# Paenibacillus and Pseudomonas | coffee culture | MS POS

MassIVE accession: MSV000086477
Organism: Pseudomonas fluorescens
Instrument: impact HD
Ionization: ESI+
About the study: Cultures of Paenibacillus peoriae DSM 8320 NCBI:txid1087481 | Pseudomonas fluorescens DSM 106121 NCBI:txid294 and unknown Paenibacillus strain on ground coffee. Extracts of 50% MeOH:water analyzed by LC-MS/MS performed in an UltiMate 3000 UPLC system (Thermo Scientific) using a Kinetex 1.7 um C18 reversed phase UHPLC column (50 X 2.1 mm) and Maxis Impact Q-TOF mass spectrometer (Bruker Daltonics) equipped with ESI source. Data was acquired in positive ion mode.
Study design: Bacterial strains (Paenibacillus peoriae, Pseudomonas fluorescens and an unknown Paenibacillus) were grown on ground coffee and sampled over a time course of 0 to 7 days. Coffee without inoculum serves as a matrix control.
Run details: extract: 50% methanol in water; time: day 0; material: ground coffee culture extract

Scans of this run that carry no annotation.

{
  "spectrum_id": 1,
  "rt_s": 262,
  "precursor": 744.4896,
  "mzs": [295.148,313.161,394.224,395.226,412.235,413.239,483.276,484.279,596.364,636.360],
  "intensities": [14,34,50,12,96,26,100,25,15,49]
}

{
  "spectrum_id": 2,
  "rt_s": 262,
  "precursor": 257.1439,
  "mzs": [98.932,105.026,123.018,124.025,137.034,153.068,184.047,228.098,255.092,257.145],
  "intensities": [13,100,16,23,21,83,14,15,13,66]
}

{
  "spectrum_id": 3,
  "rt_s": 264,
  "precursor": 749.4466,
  "mzs": [338.251,398.233,523.271,590.352,618.348,636.357,637.361,705.417,746.469,749.447],
  "intensities": [1,2,2,2,1,17,5,2,2,100]
}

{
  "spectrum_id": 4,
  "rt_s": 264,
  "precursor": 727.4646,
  "mzs": [72.029,295.149,313.160,384.240,394.223,395.229,412.236,413.238,483.276,484.281],
  "intensities": [14,21,51,15,66,15,100,29,74,21]
}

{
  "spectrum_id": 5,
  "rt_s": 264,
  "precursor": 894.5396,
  "mzs": [320.145,327.212,440.304,441.309,467.316,575.342,576.342,747.465,748.470,894.540],
  "intensities": [2,2,2,1,1,5,4,5,2,100]
}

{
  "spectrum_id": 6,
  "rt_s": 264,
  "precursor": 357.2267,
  "mzs": [80.985,86.049,121.025,132.063,138.090,172.082,259.125,285.177,331.188,355.141],
  "intensities": [17,100,12,18,44,14,12,20,29,14]
}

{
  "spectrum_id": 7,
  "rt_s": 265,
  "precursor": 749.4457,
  "mzs": [338.252,523.273,590.349,592.336,636.359,637.360,638.366,705.422,746.457,749.446],
  "intensities": [1,2,2,1,18,6,1,2,2,100]
}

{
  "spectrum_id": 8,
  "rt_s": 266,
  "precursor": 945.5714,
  "mzs": [377.169,491.282,492.283,591.357,680.403,681.410,832.482,833.485,943.498,945.571],
  "intensities": [1,1,1,1,1,1,3,1,1,100]
}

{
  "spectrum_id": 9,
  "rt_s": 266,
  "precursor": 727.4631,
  "mzs": [72.030,185.099,295.150,313.160,394.224,395.228,412.236,413.240,483.276,484.280],
  "intensities": [12,14,28,44,67,16,100,20,87,23]
}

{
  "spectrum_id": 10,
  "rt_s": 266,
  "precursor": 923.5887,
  "mzs": [309.165,408.240,491.282,492.286,509.294,590.354,591.359,608.365,679.405,680.409],
  "intensities": [62,55,84,20,50,100,36,36,79,25]
}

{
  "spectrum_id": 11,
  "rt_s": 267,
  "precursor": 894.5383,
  "mzs": [86.048,216.075,320.147,327.213,354.227,441.308,747.464,748.473,892.509,894.538],
  "intensities": [2,2,2,2,2,2,6,2,2,100]
}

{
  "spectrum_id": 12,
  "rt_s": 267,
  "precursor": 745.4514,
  "mzs": [336.235,338.254,394.226,412.234,483.275,534.325,545.366,636.360,688.428,745.452],
  "intensities": [1,1,1,2,2,1,1,2,2,100]
}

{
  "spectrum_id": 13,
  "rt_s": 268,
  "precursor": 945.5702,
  "mzs": [309.166,352.210,393.239,491.280,492.289,591.358,680.405,832.490,833.484,945.571],
  "intensities": [1,1,3,1,1,1,2,3,1,100]
}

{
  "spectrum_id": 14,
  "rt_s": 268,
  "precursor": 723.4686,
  "mzs": [86.049,173.062,286.160,297.200,325.198,326.201,412.235,438.290,439.292,551.377],
  "intensities": [37,41,8,17,100,19,5,70,17,11]
}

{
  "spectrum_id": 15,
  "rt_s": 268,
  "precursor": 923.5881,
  "mzs": [309.165,408.241,491.283,492.285,509.293,590.355,591.358,608.366,679.406,680.408],
  "intensities": [57,55,87,19,49,100,31,33,66,26]
}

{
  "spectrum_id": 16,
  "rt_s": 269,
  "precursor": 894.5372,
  "mzs": [327.215,328.217,352.246,412.236,465.338,483.275,747.466,748.474,892.522,894.540],
  "intensities": [2,2,2,2,3,3,5,2,2,100]
}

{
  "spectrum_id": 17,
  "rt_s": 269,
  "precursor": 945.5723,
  "mzs": [393.240,440.304,491.283,492.287,591.356,592.357,680.409,832.483,833.490,945.572],
  "intensities": [1,1,1,1,2,1,1,3,2,100]
}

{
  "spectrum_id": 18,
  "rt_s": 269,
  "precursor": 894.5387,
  "mzs": [239.153,320.146,327.213,352.248,440.304,441.308,465.339,747.466,748.469,894.539],
  "intensities": [1,1,2,3,2,2,2,6,3,100]
}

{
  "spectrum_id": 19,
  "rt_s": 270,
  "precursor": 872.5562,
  "mzs": [86.049,320.145,321.149,327.214,328.217,433.236,440.305,441.307,553.395,554.399],
  "intensities": [14,42,8,100,20,7,84,19,20,6]
}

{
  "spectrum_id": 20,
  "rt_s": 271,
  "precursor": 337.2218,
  "mzs": [150.094,180.071,181.076,194.087,195.058,254.095,259.100,309.203,335.131,337.222],
  "intensities": [4,13,4,8,3,3,3,9,4,100]
}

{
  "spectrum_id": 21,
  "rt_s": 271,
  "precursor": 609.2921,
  "mzs": [107.043,119.045,120.049,135.043,138.029,195.060,196.063,281.122,337.220,415.204],
  "intensities": [3,51,5,27,3,100,10,4,7,3]
}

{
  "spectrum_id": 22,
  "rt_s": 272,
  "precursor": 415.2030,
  "mzs": [91.008,107.043,119.045,120.049,133.029,135.044,259.101,353.189,371.199,389.211],
  "intensities": [3,13,100,11,3,17,12,7,16,3]
}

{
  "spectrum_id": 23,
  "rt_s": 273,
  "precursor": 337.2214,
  "mzs": [109.060,150.095,172.040,194.088,195.058,208.106,309.201,335.136,335.225,337.223],
  "intensities": [7,12,6,8,6,8,10,9,13,100]
}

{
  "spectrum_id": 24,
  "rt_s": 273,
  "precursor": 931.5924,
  "mzs": [320.147,377.173,394.259,577.376,666.429,818.506,819.507,928.562,929.578,931.592],
  "intensities": [1,1,1,1,1,2,1,1,6,100]
}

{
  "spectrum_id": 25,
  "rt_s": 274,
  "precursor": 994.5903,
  "mzs": [394.223,412.236,483.276,484.279,512.304,583.343,596.368,597.367,991.589,994.602],
  "intensities": [24,51,100,30,28,28,46,19,17,18]
}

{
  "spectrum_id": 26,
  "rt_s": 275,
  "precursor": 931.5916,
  "mzs": [311.216,377.171,424.310,577.379,666.431,818.500,819.512,928.558,929.576,931.592],
  "intensities": [1,1,2,1,1,3,2,2,2,100]
}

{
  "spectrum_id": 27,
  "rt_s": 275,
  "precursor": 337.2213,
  "mzs": [80.985,152.107,180.109,194.089,195.062,267.074,309.204,311.215,335.209,337.221],
  "intensities": [11,17,7,9,7,7,13,8,9,100]
}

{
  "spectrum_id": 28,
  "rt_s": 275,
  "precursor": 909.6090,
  "mzs": [182.088,295.185,394.261,477.302,495.313,576.374,577.378,594.386,665.425,666.428],
  "intensities": [52,96,75,84,51,100,35,38,87,28]
}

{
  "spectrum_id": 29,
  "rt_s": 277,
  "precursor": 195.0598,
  "mzs": [83.012,108.997,110.029,123.003,138.030,139.033,195.060],
  "intensities": [6,3,22,13,100,7,30]
}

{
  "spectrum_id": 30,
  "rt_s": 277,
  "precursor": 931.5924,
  "mzs": [325.197,377.171,378.175,438.289,439.292,577.375,666.429,818.509,929.567,931.593],
  "intensities": [2,4,2,3,1,1,1,3,1,100]
}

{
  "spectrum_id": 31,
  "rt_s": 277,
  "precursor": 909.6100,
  "mzs": [182.088,295.185,394.260,477.302,495.313,576.375,577.377,594.387,665.426,666.429],
  "intensities": [46,84,69,78,51,100,35,37,73,32]
}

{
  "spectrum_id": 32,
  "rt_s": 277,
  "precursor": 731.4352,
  "mzs": [437.266,505.259,506.266,520.308,572.339,573.346,618.349,619.351,620.350,731.435],
  "intensities": [1,3,1,1,2,1,17,6,1,100]
}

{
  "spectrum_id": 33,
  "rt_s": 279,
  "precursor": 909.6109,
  "mzs": [182.088,295.185,394.261,477.302,495.314,576.376,577.377,594.387,665.426,666.430],
  "intensities": [51,82,70,82,47,100,30,38,77,28]
}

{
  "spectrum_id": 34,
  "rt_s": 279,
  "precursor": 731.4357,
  "mzs": [505.261,520.311,572.342,600.338,618.347,619.352,620.343,728.453,729.409,731.435],
  "intensities": [3,2,3,2,16,7,1,1,1,100]
}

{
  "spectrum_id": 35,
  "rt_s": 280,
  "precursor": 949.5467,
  "mzs": [293.171,320.145,377.170,378.175,406.261,519.350,903.531,909.545,947.562,949.547],
  "intensities": [2,3,2,1,3,2,2,1,4,100]
}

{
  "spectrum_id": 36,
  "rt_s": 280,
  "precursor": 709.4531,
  "mzs": [72.029,157.099,185.101,195.060,295.149,296.154,394.225,395.227,465.267,466.269],
  "intensities": [19,13,13,14,78,19,100,25,51,15]
}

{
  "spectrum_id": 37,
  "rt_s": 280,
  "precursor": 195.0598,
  "mzs": [83.012,108.998,110.029,123.003,138.030,139.033,195.060],
  "intensities": [6,3,21,12,100,5,28]
}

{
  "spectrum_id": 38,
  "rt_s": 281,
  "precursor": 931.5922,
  "mzs": [86.049,325.198,326.201,377.172,378.174,438.290,439.293,818.506,928.566,931.593],
  "intensities": [2,5,2,7,4,5,3,2,4,100]
}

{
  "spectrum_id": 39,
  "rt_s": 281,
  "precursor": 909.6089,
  "mzs": [182.088,295.184,394.261,477.302,495.314,576.375,577.378,594.386,665.425,666.430],
  "intensities": [60,94,77,90,53,100,35,34,76,30]
}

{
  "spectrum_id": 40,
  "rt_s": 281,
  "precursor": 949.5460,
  "mzs": [311.218,320.144,377.172,403.260,406.261,424.309,519.354,903.535,947.566,949.547],
  "intensities": [4,6,4,3,3,5,4,4,7,100]
}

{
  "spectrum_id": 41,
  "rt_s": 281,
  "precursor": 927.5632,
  "mzs": [267.186,325.197,377.171,394.261,438.289,477.303,495.312,576.375,665.425,927.559],
  "intensities": [25,49,100,29,64,25,26,45,48,90]
}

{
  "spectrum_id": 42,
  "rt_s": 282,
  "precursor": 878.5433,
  "mzs": [86.048,311.217,312.223,320.147,425.315,731.471,732.475,733.488,876.527,878.544],
  "intensities": [1,2,1,1,1,8,3,1,3,100]
}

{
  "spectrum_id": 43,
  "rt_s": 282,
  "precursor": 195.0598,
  "mzs": [83.012,108.997,110.029,123.003,138.030,139.032,195.060],
  "intensities": [5,4,23,14,100,6,30]
}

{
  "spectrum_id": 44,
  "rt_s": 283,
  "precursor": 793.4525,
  "mzs": [86.049,320.146,321.146,342.128,568.316,646.379,647.386,648.385,791.470,793.453],
  "intensities": [1,1,1,1,1,18,6,2,2,100]
}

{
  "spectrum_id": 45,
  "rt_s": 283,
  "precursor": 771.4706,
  "mzs": [70.013,86.049,155.047,223.083,320.145,321.149,339.215,340.216,433.236,452.306],
  "intensities": [4,17,16,6,100,17,20,5,5,4]
}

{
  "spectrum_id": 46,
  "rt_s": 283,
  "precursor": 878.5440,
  "mzs": [86.048,195.060,321.145,424.305,591.372,731.472,732.478,875.476,876.495,878.544],
  "intensities": [2,2,1,2,2,7,2,2,9,100]
}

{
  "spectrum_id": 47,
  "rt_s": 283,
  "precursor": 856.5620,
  "mzs": [86.050,155.047,311.217,312.221,320.146,321.146,424.309,425.312,433.238,537.398],
  "intensities": [16,11,100,20,60,10,79,21,12,23]
}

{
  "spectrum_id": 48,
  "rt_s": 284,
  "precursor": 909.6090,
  "mzs": [182.088,295.184,394.260,477.303,491.280,492.288,495.314,576.373,594.387,665.425],
  "intensities": [55,76,56,100,37,25,47,87,32,80]
}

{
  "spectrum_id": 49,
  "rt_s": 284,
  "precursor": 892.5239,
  "mzs": [320.146,321.149,325.198,326.201,438.290,439.290,745.452,746.455,747.456,892.525],
  "intensities": [1,1,1,1,1,1,6,2,1,100]
}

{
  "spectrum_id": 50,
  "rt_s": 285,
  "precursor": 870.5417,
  "mzs": [86.049,155.048,320.146,321.148,325.198,326.201,433.237,438.289,439.292,551.379],
  "intensities": [21,12,93,17,81,14,10,100,25,26]
}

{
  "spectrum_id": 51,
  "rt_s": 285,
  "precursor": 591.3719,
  "mzs": [195.059,292.209,319.184,365.194,366.199,380.245,432.278,478.283,479.288,591.372],
  "intensities": [5,4,3,14,3,2,6,49,13,100]
}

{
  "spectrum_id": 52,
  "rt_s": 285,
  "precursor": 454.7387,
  "mzs": [120.041,329.684,352.688,353.188,353.694,358.195,381.200,381.701,382.203,454.740],
  "intensities": [43,6,36,14,5,13,100,41,12,35]
}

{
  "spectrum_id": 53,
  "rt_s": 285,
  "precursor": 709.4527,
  "mzs": [127.084,366.227,367.231,368.231,394.224,395.227,465.265,466.269,578.353,709.451],
  "intensities": [4,100,20,3,39,8,50,11,8,3]
}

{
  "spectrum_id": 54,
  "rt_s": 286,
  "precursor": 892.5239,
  "mzs": [320.146,321.149,325.199,326.202,438.289,439.293,745.452,746.453,747.459,892.524],
  "intensities": [1,1,1,1,1,1,8,3,1,100]
}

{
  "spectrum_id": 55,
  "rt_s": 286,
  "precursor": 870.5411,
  "mzs": [86.049,155.048,320.146,321.149,325.198,326.202,433.238,438.289,439.292,551.379],
  "intensities": [22,13,100,17,86,16,10,93,25,21]
}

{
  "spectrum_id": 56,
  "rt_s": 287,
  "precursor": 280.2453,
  "mzs": [79.005,81.021,83.038,93.024,95.040,105.027,109.059,119.045,121.062,133.063],
  "intensities": [22,70,29,26,100,27,76,32,27,34]
}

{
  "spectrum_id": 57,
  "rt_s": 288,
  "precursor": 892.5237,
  "mzs": [235.122,320.146,321.151,325.196,348.216,438.289,461.306,745.454,746.455,892.524],
  "intensities": [1,3,1,1,1,1,2,8,3,100]
}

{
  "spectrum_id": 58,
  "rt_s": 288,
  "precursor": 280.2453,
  "mzs": [81.021,83.037,91.008,93.024,95.040,105.027,107.042,109.059,119.045,133.064],
  "intensities": [46,19,23,28,100,26,20,46,26,34]
}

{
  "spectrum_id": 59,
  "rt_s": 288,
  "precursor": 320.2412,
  "mzs": [104.949,124.073,147.047,208.144,209.141,224.067,247.078,278.113,318.224,320.242],
  "intensities": [8,4,8,12,5,6,5,5,7,100]
}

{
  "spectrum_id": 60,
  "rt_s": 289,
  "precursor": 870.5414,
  "mzs": [86.049,155.048,320.145,321.148,325.198,326.201,433.235,438.288,439.292,551.379],
  "intensities": [22,11,92,17,80,13,11,100,26,18]
}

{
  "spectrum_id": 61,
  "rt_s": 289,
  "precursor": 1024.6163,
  "mzs": [295.185,438.285,477.302,576.378,665.424,911.536,1020.567,1021.561,1022.580,1024.617],
  "intensities": [3,2,5,3,3,3,3,5,5,100]
}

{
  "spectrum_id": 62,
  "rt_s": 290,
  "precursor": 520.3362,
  "mzs": [86.049,104.063,124.960,184.044,185.047,258.090,502.323,520.337],
  "intensities": [3,17,5,100,6,2,3,13]
}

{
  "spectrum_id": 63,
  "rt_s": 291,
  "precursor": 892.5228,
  "mzs": [235.120,320.144,321.148,348.214,351.214,461.306,462.292,745.452,746.454,892.524],
  "intensities": [7,14,2,4,2,5,2,8,3,100]
}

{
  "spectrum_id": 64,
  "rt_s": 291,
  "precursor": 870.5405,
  "mzs": [86.049,155.048,320.146,321.149,325.198,326.202,433.237,438.290,439.291,551.379],
  "intensities": [20,13,100,19,73,17,10,92,22,21]
}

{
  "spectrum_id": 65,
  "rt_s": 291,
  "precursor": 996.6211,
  "mzs": [320.143,394.223,465.263,487.289,512.303,561.364,578.356,583.346,883.540,996.621],
  "intensities": [3,6,9,2,2,2,4,4,2,100]
}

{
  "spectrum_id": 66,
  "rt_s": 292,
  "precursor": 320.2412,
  "mzs": [84.033,137.032,194.120,207.121,209.139,210.140,221.143,277.212,318.231,320.241],
  "intensities": [3,2,3,2,45,5,2,2,6,100]
}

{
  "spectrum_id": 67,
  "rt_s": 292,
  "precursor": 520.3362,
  "mzs": [86.049,104.064,124.960,184.044,185.048,502.325,520.335],
  "intensities": [4,12,7,100,7,3,10]
}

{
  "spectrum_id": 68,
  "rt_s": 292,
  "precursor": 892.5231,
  "mzs": [182.088,235.121,295.184,320.146,348.213,461.305,477.302,576.375,745.456,892.524],
  "intensities": [6,7,5,15,6,9,8,4,8,100]
}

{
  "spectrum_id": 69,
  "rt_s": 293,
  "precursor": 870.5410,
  "mzs": [86.049,155.048,195.057,320.145,321.148,325.198,326.201,438.288,439.293,551.378],
  "intensities": [28,11,8,100,21,88,11,98,22,23]
}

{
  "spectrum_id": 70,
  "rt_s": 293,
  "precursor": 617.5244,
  "mzs": [318.225,319.228,320.241,321.244,540.002],
  "intensities": [14,3,100,20,2]
}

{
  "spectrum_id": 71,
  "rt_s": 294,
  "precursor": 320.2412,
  "mzs": [84.033,137.033,152.063,194.113,209.139,210.142,277.209,318.225,320.242],
  "intensities": [4,3,2,9,100,4,3,11,56]
}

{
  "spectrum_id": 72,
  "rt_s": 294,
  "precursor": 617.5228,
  "mzs": [318.225,319.227,320.241,321.244,322.249,540.002,558.016],
  "intensities": [42,10,100,21,2,7,2]
}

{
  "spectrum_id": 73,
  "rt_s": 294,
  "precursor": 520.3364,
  "mzs": [86.049,104.063,124.960,146.946,184.044,185.047,195.059,313.258,459.243,520.336],
  "intensities": [4,11,6,12,100,6,3,11,8,5]
}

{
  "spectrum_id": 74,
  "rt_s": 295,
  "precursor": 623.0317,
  "mzs": [320.238,393.958,413.971,415.961,455.982,475.986,477.984,540.003,558.014,623.033],
  "intensities": [9,14,9,10,16,14,33,75,28,100]
}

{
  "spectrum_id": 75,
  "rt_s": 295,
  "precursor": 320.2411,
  "mzs": [137.035,143.052,166.100,194.111,209.138,210.144,318.097,318.141,318.226,320.240],
  "intensities": [7,4,3,5,50,6,5,4,92,100]
}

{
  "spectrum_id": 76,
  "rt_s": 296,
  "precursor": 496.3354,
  "mzs": [86.049,124.961,184.044,185.046,195.060,320.241,321.247,494.341],
  "intensities": [3,4,100,7,2,15,2,24]
}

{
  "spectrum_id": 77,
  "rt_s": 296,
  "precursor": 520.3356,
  "mzs": [104.064,124.960,146.946,184.044,185.048,313.258,318.223,320.243,459.241,520.337],
  "intensities": [13,5,10,100,8,6,5,7,6,9]
}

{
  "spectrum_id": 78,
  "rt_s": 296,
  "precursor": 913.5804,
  "mzs": [253.170,320.146,366.264,367.268,479.352,480.358,592.444,800.499,911.561,913.582],
  "intensities": [4,7,8,2,10,3,4,2,3,100]
}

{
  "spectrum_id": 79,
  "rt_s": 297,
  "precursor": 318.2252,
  "mzs": [95.039,95.999,119.046,135.081,137.018,145.065,271.187,316.214,316.276,318.225],
  "intensities": [1,1,1,1,1,1,1,1,1,100]
}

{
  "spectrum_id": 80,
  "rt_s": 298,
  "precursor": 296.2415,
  "mzs": [81.021,95.040,107.043,109.059,127.073,135.080,153.094,155.110,169.091,279.213],
  "intensities": [25,49,22,33,26,36,17,26,100,24]
}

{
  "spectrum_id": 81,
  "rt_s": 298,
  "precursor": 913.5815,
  "mzs": [253.170,320.145,366.263,367.266,477.304,479.355,480.359,592.440,800.492,913.581],
  "intensities": [6,7,12,3,2,14,4,5,2,100]
}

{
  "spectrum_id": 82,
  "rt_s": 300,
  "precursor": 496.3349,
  "mzs": [86.049,104.064,124.961,184.044,185.047,258.090,313.259,478.322,494.339,496.337],
  "intensities": [5,23,6,100,7,3,5,3,3,13]
}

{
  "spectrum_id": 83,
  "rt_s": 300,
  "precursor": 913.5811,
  "mzs": [182.089,295.183,296.189,318.229,320.145,366.262,479.352,800.492,801.496,913.581],
  "intensities": [2,2,2,1,2,2,3,3,1,100]
}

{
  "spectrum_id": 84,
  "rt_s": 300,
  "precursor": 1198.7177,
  "mzs": [576.371,665.422,666.429,667.434,779.519,892.613,1194.687,1195.692,1196.703,1198.718],
  "intensities": [1,3,3,1,2,1,5,8,3,100]
}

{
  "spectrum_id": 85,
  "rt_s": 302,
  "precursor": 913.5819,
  "mzs": [182.086,295.183,318.227,320.147,366.260,477.305,478.306,479.357,800.493,913.582],
  "intensities": [2,2,2,2,2,2,2,3,4,100]
}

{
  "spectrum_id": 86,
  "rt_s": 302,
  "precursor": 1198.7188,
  "mzs": [577.381,595.392,665.426,666.431,779.513,892.600,1194.681,1195.689,1196.694,1198.718],
  "intensities": [2,2,3,3,2,2,6,10,3,100]
}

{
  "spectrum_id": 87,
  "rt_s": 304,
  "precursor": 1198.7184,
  "mzs": [394.260,477.306,576.373,577.379,665.426,666.428,1194.696,1195.692,1196.680,1198.719],
  "intensities": [2,3,3,2,2,4,14,20,6,100]
}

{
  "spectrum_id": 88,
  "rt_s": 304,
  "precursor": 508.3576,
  "mzs": [195.060,210.083,211.068,318.225,320.243,321.243,339.275,505.399,506.319,508.357],
  "intensities": [28,5,5,15,43,9,3,3,3,100]
}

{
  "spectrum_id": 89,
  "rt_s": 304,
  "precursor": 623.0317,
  "mzs": [318.225,393.962,413.967,415.963,475.988,477.986,540.001,541.006,558.013,623.031],
  "intensities": [14,16,10,15,17,38,86,13,27,100]
}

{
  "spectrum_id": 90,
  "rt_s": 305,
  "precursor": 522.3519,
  "mzs": [86.049,104.064,124.961,184.044,185.048,195.060,258.088,339.274,504.340,522.353],
  "intensities": [5,18,5,100,6,2,3,4,3,16]
}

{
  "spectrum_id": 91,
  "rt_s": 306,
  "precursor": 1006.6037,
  "mzs": [178.057,195.058,377.171,388.214,389.215,570.328,571.330,893.526,894.514,1006.604],
  "intensities": [1,2,1,1,2,2,2,2,2,100]
}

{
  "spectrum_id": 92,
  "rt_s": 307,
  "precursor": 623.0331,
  "mzs": [351.948,393.962,413.968,415.962,455.980,475.988,477.983,540.004,558.014,623.031],
  "intensities": [10,16,11,11,15,20,35,84,33,100]
}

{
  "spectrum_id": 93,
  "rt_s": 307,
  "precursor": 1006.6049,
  "mzs": [195.057,570.350,571.343,573.347,576.390,670.399,893.510,1003.579,1003.622,1006.605],
  "intensities": [3,3,5,3,5,4,4,3,3,100]
}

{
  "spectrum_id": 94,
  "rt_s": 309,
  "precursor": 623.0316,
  "mzs": [331.940,393.958,413.966,415.965,455.979,475.987,477.984,540.002,558.013,623.031],
  "intensities": [8,14,10,8,13,14,31,84,25,100]
}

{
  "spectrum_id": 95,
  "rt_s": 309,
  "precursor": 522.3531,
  "mzs": [104.062,124.960,184.044,185.046,195.061,210.084,320.238,379.203,519.259,520.349],
  "intensities": [14,7,100,5,6,26,5,4,5,3]
}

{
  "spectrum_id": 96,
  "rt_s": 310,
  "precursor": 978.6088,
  "mzs": [263.191,319.187,320.145,320.193,545.370,658.458,865.516,975.585,976.596,978.610],
  "intensities": [9,32,9,10,7,5,5,8,5,100]
}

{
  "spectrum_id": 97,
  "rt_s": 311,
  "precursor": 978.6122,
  "mzs": [263.192,275.191,319.187,320.144,320.192,432.274,545.365,546.366,658.458,978.607],
  "intensities": [26,11,100,21,16,8,19,8,12,35]
}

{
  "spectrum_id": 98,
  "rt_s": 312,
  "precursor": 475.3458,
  "mzs": [134.967,195.061,196.067,197.073,210.087,302.227,307.094,472.345,473.278,475.346],
  "intensities": [5,17,100,8,5,6,3,4,3,18]
}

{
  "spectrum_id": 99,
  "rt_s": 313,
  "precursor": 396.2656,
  "mzs": [81.020,87.991,95.040,95.999,115.994,121.062,134.007,315.172,394.211,394.319],
  "intensities": [15,30,13,19,27,13,100,10,11,12]
}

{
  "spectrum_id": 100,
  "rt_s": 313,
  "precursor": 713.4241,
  "mzs": [195.061,196.062,318.227,320.241,415.236,418.252,419.186,600.337,711.436,713.425],
  "intensities": [19,7,14,31,9,10,7,35,8,100]
}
